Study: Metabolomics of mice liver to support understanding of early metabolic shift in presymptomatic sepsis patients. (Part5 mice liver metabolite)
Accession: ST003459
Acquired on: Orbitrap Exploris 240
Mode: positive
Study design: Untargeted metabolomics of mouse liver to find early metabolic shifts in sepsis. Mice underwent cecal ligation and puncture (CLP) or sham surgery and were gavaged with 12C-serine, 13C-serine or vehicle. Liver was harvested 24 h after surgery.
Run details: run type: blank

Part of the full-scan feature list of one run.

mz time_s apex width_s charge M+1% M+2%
143.070 771 6.8e4 39 - - -
85.101 771 6.0e4 5 - - -
496.421 772 4.6e5 12 1 34 -
144.983 772 6.8e4 22 - - -
502.840 772 6.6e4 11 - - -
551.346 773 6.4e4 11 - - -
287.269 773 6.2e4 5 - - -
174.962 773 6.2e4 12 - - -
670.233 773 6.1e4 10 - - -
288.290 773 5.5e4 11 - - -
135.102 773 5.5e4 14 - - -
225.110 773 5.0e4 7 - - -
452.395 774 3.5e5 13 - - -
244.227 774 6.5e4 5 - - -
528.768 774 5.9e4 12 - - -
632.277 775 6.5e4 8 - - -
230.890 775 6.4e4 9 - - -
121.954 775 6.4e4 13 - - -
573.860 775 6.2e4 6 - - -
89.964 775 5.6e4 7 - - -
304.261 775 3.1e5 6 - - -
631.393 775 9.2e4 10 - - -
237.221 775 7.6e4 12 - - -
423.275 775 7.3e4 7 - - -
190.988 775 6.6e4 7 - - -
125.107 775 5.6e4 11 - - -
408.368 776 1.6e5 9 - - -
103.075 776 6.3e4 9 - - -
184.133 776 6.3e4 3 - - -
495.224 776 5.7e4 3 - - -
431.777 776 5.6e4 5 - - -
579.362 777 8.3e4 33 - - -
573.359 777 6.1e4 5 - - -
185.154 777 6.0e4 6 - - -
347.126 777 5.9e4 5 - - -
130.123 777 5.8e4 11 - - -
328.012 777 5.7e4 4 - - -
155.118 777 5.2e4 5 - - -
672.526 777 1.4e5 7 - - -
453.398 777 1.1e5 12 - - -
187.096 777 6.8e4 8 - - -
716.438 777 5.5e4 5 - - -
156.102 778 6.0e4 7 - - -
596.510 778 5.9e4 9 - - -
533.341 778 5.3e4 9 - - -
332.860 779 9.6e4 23 - - -
199.133 779 7.0e4 45 - - -
653.407 779 7.0e4 11 - - -
397.272 779 6.9e4 19 - - -
760.222 779 6.6e4 9 - - -
330.009 779 5.7e4 5 - - -
291.195 779 7.9e4 15 - - -
538.539 779 7.7e4 58 - - -
123.055 779 6.0e4 6 - - -
804.489 780 1.0e5 37 - - -
111.080 780 9.4e4 55 - - -
131.070 780 9.4e4 41 - - -
481.817 780 7.4e4 4 - - -
319.284 780 4.8e4 5 - - -
239.237 781 1.8e5 7 - - -
683.543 781 1.4e5 4 - - -
379.263 781 8.5e4 6 - - -
469.296 781 8.0e4 43 - - -
347.126 781 7.3e4 15 - - -
142.123 781 5.4e4 5 - - -
135.102 781 6.0e4 13 - - -
502.840 781 5.7e4 5 - - -
584.473 782 2.4e5 7 - - -
362.327 782 1.9e5 7 - - -
374.307 782 1.3e5 7 - - -
148.977 782 9.1e4 7 - - -
135.117 782 7.0e4 44 - - -
388.323 782 6.6e4 4 - - -
337.932 782 6.0e4 5 - - -
391.342 782 5.2e4 4 - - -
163.075 783 7.8e4 45 - - -
157.083 783 7.1e4 3 - - -
144.983 783 5.9e4 7 - - -
380.301 783 5.0e4 5 - - -
309.241 783 4.9e4 5 - - -
760.463 783 7.8e4 7 - - -
446.802 783 6.9e4 6 - - -
326.147 783 6.7e4 7 - - -
287.149 783 6.5e4 10 - - -
760.582 783 6.1e4 7 - - -
184.133 783 5.3e4 8 - - -
585.477 784 7.9e4 5 - - -
237.185 784 7.2e4 49 - - -
448.350 784 6.5e4 7 - - -
270.279 784 1.3e5 9 - - -
489.314 784 8.1e4 8 - - -
491.309 784 7.7e4 11 - - -
143.107 784 5.9e4 4 - - -
168.102 784 5.0e4 9 - - -
540.447 785 2.4e5 7 1 37 -
512.795 785 1.0e5 253 - - -
196.126 785 7.8e4 7 - - -
246.178 785 7.2e4 28 - - -
380.337 785 6.2e4 16 - - -
282.204 786 7.5e4 5 - - -
304.905 786 6.8e4 5 - - -
684.203 786 6.2e4 18 - - -
402.358 786 5.3e4 4 - - -
193.122 786 8.6e4 102 - - -
565.855 786 8.4e4 38 - - -
481.817 786 8.3e4 7 - - -
415.211 786 8.2e4 49 - - -
517.778 786 7.2e4 10 - - -
278.246 786 6.2e4 11 - - -
337.932 786 5.7e4 6 - - -
119.086 786 5.6e4 7 - - -
318.264 786 5.2e4 5 - - -
672.526 787 1.2e5 9 - - -
716.553 787 7.7e4 7 - - -
197.117 787 7.4e4 36 - - -
130.123 787 6.3e4 4 - - -
152.969 787 6.0e4 5 - - -
483.816 788 8.1e4 5 - - -
564.359 788 7.0e4 7 - - -
207.159 788 7.0e4 30 - - -
127.075 788 6.3e4 34 - - -
175.096 788 5.2e4 4 - - -
257.267 788 5.2e4 7 - - -
632.277 789 6.4e4 5 - - -
469.296 790 8.5e4 10 - - -
573.359 790 7.8e4 10 - - -
477.302 790 7.6e4 14 - - -
521.829 790 6.9e4 14 - - -
472.780 790 6.1e4 12 - - -
300.290 790 7.7e4 7 - - -
716.438 790 6.4e4 5 - - -
213.112 790 6.0e4 5 - - -
469.329 790 5.8e4 5 - - -
497.424 791 6.7e4 5 - - -
502.839 791 6.5e4 3 - - -
89.964 791 6.3e4 9 - - -
343.296 791 5.7e4 8 - - -
121.954 791 5.6e4 6 - - -
609.381 792 9.1e4 55 - - -
337.272 792 6.3e4 7 - - -
220.935 792 6.2e4 11 - - -
628.499 792 1.6e5 10 1 43 -
397.272 792 6.3e4 8 - - -
106.086 792 5.6e4 17 - - -
246.243 792 5.3e4 5 - - -
422.311 792 4.8e4 8 - - -
452.395 793 2.1e5 7 - - -
282.204 793 6.4e4 4 - - -
123.055 793 5.7e4 15 - - -
196.126 793 5.4e4 7 - - -
670.233 794 7.1e4 20 - - -
631.393 794 6.9e4 16 - - -
133.960 794 6.4e4 22 - - -
218.211 794 5.2e4 4 - - -
584.473 794 2.3e5 10 - - -
175.090 794 9.4e4 80 - - -
287.149 794 8.0e4 5 - - -
230.890 794 7.1e4 4 - - -
326.147 794 6.8e4 12 - - -
152.969 794 6.2e4 9 - - -
320.920 794 5.8e4 6 - - -
269.174 794 5.7e4 12 - - -
591.496 794 5.7e4 7 - - -
225.185 794 5.7e4 7 - - -
135.102 794 5.6e4 3 - - -
152.107 794 5.5e4 5 - - -
144.102 795 7.4e4 14 - - -
653.408 795 6.0e4 14 - - -
600.698 796 6.9e4 8 - - -
518.812 796 6.7e4 9 - - -
361.222 796 6.4e4 18 - - -
551.345 796 5.9e4 14 - - -
328.012 796 5.8e4 15 - - -
684.204 796 5.6e4 9 - - -
369.384 797 9.4e4 16 - - -
365.303 797 7.6e4 27 - - -
287.269 797 6.8e4 25 - - -
282.884 798 9.8e4 91 - - -
402.358 798 7.0e4 7 - - -
154.123 798 6.7e4 16 - - -
469.329 798 6.5e4 7 - - -
158.118 798 6.2e4 8 - - -
528.768 798 5.0e4 7 - - -
512.416 798 8.0e4 41 - - -
477.302 798 7.5e4 4 - - -
472.780 798 6.8e4 3 - - -
215.126 798 6.2e4 30 - - -
503.822 799 4.3e5 3 - - -
294.920 799 3.7e5 3 - - -
540.447 799 2.8e5 11 1 26 -
471.796 799 2.3e5 4 - - -
470.812 799 2.2e5 3 - - -
483.816 799 1.6e5 6 - - -
253.946 799 9.1e4 18 - - -
181.987 799 8.7e4 10 - - -
297.242 799 8.7e4 47 - - -
481.817 799 8.4e4 24 - - -
187.133 799 7.5e4 41 - - -
267.268 799 7.2e4 33 - - -
193.970 799 6.6e4 8 - - -
